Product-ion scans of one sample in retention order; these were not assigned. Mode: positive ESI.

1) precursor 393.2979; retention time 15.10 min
Main peaks [>10%]: 71.8851 116.9765 149.0236 150.0246 158.9937 174.9891 184.9816 189.0069 199.0024 335.1905 349.1808 393.2957
Other peaks [<10%]: 130.1534 131.0084 161.0712 170.9952 184.8878 231.0501 243.1827 275.1221 368.0608 391.2136

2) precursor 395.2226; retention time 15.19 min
Main peaks [>10%]: 115.9622 116.9737 145.0137 152.9966 156.9796 158.9937 160.9776 167.0361 170.9956 173.0108 174.9892 176.9841 184.9855 185.0130 187.0255 189.0063 190.9993 191.0222 199.0232 313.1638 314.1721 333.1802

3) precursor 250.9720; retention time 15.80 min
Main peaks [>10%]: 113.9650 115.9602 133.9687
Other peaks [<10%]: 91.0528 97.9913 99.9869 117.9582 118.9587 125.9605 131.9738 132.9781 137.9917 150.9329 157.8681 162.9712 168.9270 169.9180 180.0641 180.8920 197.9394 202.8722 206.9668

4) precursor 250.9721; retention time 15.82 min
Main peaks [>10%]: 113.9607 115.9590 117.9586 133.9696 149.9476 167.9191 185.9318 203.9392 208.9558
Other peaks [<10%]: 131.9656 134.9727 136.9776 148.9052 149.0557 160.9219 168.9279 170.8751 193.8910 203.8754 208.8869 221.8796 225.8730

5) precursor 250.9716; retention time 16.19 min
Main peaks [>10%]: 97.9907 115.9595 133.9683 167.9133 177.9206 203.9347 226.9522
Other peaks [<10%]: 92.0474 117.9686 134.0345 137.9636 151.9812 163.0218 172.9159 185.9273 193.9078 197.1431 204.0715 206.9753 217.9262 245.8647 249.0510

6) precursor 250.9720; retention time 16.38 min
Main peaks [>10%]: 98.0110 99.9877 104.9545 113.9651 115.9593 117.9592 131.9760 132.8978 133.9678 152.9911 167.8719 167.9201 168.9059 170.9568 182.9536 185.9245 186.9290 188.9547 190.9315 203.9362 218.9309 226.9548

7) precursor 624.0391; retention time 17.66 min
Main peaks [>10%]: 540.0047 622.0282
Other peaks [<10%]: 331.9536 351.9654 352.9411 352.9657 393.9727 413.9846 415.9688 455.9876 475.9961 477.9871 478.9908 495.9929 540.0947 541.0030 542.0240 558.0175 559.0331 624.0382

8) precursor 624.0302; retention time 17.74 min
Main peaks [>10%]: 540.0051 622.0279
Other peaks [<10%]: 186.9626 289.9378 290.9330 331.9500 333.9545 351.9577 393.9690 413.9792 414.9610 414.9934 415.9697 429.9793 455.9853 457.9940 475.9904 477.9871 541.0049 558.0101 559.0247

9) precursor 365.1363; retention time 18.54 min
Main peaks [>10%]: 72.9355 105.0709 140.9923 165.1253 173.0052 177.1291 180.1738 184.1686 187.0241 198.0013 213.1611 214.9876 231.0897 243.0986 243.1301 301.2319 304.2249 305.2480 306.2566 323.2101 327.2212 365.1357

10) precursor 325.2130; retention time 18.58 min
Main peaks [>10%]: 116.9736 118.9338 149.0225 150.0237 185.1302 191.0870 325.2133
Other peaks [<10%]: 100.9594 107.0875 121.0983 159.1121 161.0385 176.1147 196.1596 198.1272 214.9993 217.2055 220.8731 226.8997 231.1351 247.2011 323.2215

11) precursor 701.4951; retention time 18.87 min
Main peaks [>10%]: 327.2271 328.2293 373.2338 374.2365
Other peaks [<10%]: 179.2144 212.8244 266.1784 285.9250 289.1236 298.2802 325.2099 338.1995 351.2516 371.1673 371.2548 371.3399 373.1631 374.2894 375.2432 387.1598 613.4554 699.3068

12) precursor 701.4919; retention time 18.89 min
Main peaks [>10%]: 327.2246 328.2272 351.2553 373.2339 374.2387 374.2991
Other peaks [<10%]: 53.0212 167.8773 195.0057 264.0424 284.8270 305.2622 329.2373 337.2388 341.2441 349.2439 371.2104 371.2499 374.1107 376.2746 395.2195 468.6636

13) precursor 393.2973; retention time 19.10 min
Main peaks [>10%]: 138.9862 141.0230 144.9735 145.0094 149.0229 150.0269 167.0359 170.9947 173.0136 174.9898 199.0012 203.0159 209.0875 213.0422 229.0516 336.1850 346.3084 379.3234 393.2956
Other peaks [<10%]: 105.9059 135.1095 187.0283

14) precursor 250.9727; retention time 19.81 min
Main peaks [>10%]: 113.9614 115.9596 133.9696
Other peaks [<10%]: 84.9577 97.9519 97.9880 114.9738 117.9542 142.0086 167.0127 169.9241 170.9142 173.0099 173.9944 176.1062 182.0753 185.9215 203.9322 208.8812 209.8706 241.9406 243.0642

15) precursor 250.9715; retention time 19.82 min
Main peaks [>10%]: 113.9639 115.9596 116.9622 133.9709 155.9680 208.9445
Other peaks [<10%]: 97.9922 109.9321 111.9714 114.9701 116.9238 117.9601 131.9763 134.9778 135.9746 151.0158 154.1973 176.9355 178.9082 180.9052 201.8716 248.0074

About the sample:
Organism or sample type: Homo sapiens
Mass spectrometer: maXis
Study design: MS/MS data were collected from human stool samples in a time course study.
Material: stool
Method: maXis instrument, MS/MS
Data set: Human Stool Study from Human Stool
